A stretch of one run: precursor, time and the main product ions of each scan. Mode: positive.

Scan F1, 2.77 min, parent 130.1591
vs, over 50%:
130.1590
m, 5 to 20%:
102.0928

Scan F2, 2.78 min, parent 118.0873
vs, over 50%:
118.0876
m, 5 to 20%:
101.0106,105.9363,110.9487

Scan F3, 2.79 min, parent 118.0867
vs, over 50%:
118.0859
s, 20 to 50%:
118.0412
m, 5 to 20%:
118.0628

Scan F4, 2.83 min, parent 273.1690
vs, over 50%:
273.1662
m, 5 to 20%:
107.0482,145.0728,147.0816,148.0953,182.9887,227.9620,257.2374

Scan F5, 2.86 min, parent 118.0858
vs, over 50%:
118.0848
m, 5 to 20%:
115.8859

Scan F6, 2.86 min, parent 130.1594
vs, over 50%:
130.1598
m, 5 to 20%:
85.0671

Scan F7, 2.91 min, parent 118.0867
vs, over 50%:
118.0864
s, 20 to 50%:
118.0672,118.1258
w, up to 5%:
117.0408

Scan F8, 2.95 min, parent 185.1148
vs, over 50%:
185.1115
s, 20 to 50%:
181.1259
m, 5 to 20%:
111.0792,127.0966,143.1053,143.9810,145.1107,160.9701,167.0587,169.9679,181.9524,182.0935

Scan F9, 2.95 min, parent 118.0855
vs, over 50%:
118.0869
s, 20 to 50%:
118.0420
m, 5 to 20%:
118.2135

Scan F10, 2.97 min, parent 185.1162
vs, over 50%:
185.1153
s, 20 to 50%:
163.1174
m, 5 to 20%:
127.0995,132.8874,141.0879,161.9834,179.9742

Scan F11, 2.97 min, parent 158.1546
vs, over 50%:
158.1584
m, 5 to 20%:
157.0920,157.1134,157.1371,158.0136

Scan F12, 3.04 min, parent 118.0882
vs, over 50%:
118.0863
m, 5 to 20%:
118.0406

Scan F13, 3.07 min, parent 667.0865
vs, over 50%:
622.0256
s, 20 to 50%:
623.0357
m, 5 to 20%:
262.9923,289.9471,311.9449,351.9404,363.1508,373.9488,477.9917,540.0021,551.2078,559.0564,624.0203,627.6279

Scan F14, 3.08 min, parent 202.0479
vs, over 50%:
202.0497
m, 5 to 20%:
91.0610,158.9613,160.9652,163.0183,185.0218,191.0186

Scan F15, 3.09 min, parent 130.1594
vs, over 50%:
130.1613
m, 5 to 20%:
111.0451

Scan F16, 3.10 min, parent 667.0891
vs, over 50%:
622.0287
m, 5 to 20%:
274.9248,455.9938,476.0111,539.9926,558.0187,623.0399
w, up to 5%:
287.9456,339.2642,415.8529,475.9836,477.9930,557.9919,622.9805

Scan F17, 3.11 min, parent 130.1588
vs, over 50%:
130.1588
w, up to 5%:
102.0869

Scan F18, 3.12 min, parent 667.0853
vs, over 50%:
622.0242
m, 5 to 20%:
246.9128,250.9699,287.9397,288.9349,289.9270,346.7656,357.1951,373.9512,374.8647,393.9749,477.9948,621.8430,623.0340

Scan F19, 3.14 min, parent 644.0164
vs, over 50%:
644.0133
m, 5 to 20%:
251.1228,344.1037,395.8613,414.2633,451.7387,465.0595,533.7033,591.4102
w, up to 5%:
562.0089

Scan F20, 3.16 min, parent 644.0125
vs, over 50%:
644.0141
m, 5 to 20%:
242.9013,326.9409,329.1315,399.9890,405.2441,454.8688,458.7347,483.2231,485.8892,510.8942,567.0097,578.9622

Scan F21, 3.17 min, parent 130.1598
vs, over 50%:
130.1611
m, 5 to 20%:
85.0673,89.9441,112.0640

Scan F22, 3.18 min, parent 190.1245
vs, over 50%:
190.1232
m, 5 to 20%:
173.0904

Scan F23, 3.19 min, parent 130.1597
vs, over 50%:
130.1604
s, 20 to 50%:
130.0877
w, up to 5%:
129.0444,130.1226

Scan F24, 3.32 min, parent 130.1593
vs, over 50%:
130.1581
m, 5 to 20%:
102.0918

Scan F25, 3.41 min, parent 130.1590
vs, over 50%:
130.1575
w, up to 5%:
88.0609

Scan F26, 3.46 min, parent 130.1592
vs, over 50%:
130.1610
m, 5 to 20%:
102.0937

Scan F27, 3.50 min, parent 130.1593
vs, over 50%:
130.1574
s, 20 to 50%:
130.0829
m, 5 to 20%:
129.0598,130.1108
w, up to 5%:
130.0468

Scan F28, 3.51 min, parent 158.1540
vs, over 50%:
158.1563
s, 20 to 50%:
151.9761
m, 5 to 20%:
116.9777,146.9646

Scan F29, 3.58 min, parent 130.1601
vs, over 50%:
130.1580
m, 5 to 20%:
84.0766,86.0980

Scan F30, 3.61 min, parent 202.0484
vs, over 50%:
202.0501
m, 5 to 20%:
95.0880,137.9606,155.9742,177.9819,185.1160,191.9737
w, up to 5%:
102.0866,154.9485,163.0031

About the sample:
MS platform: maXis
Run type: blank
Dataset: Staphylococcus healthy skin isolates
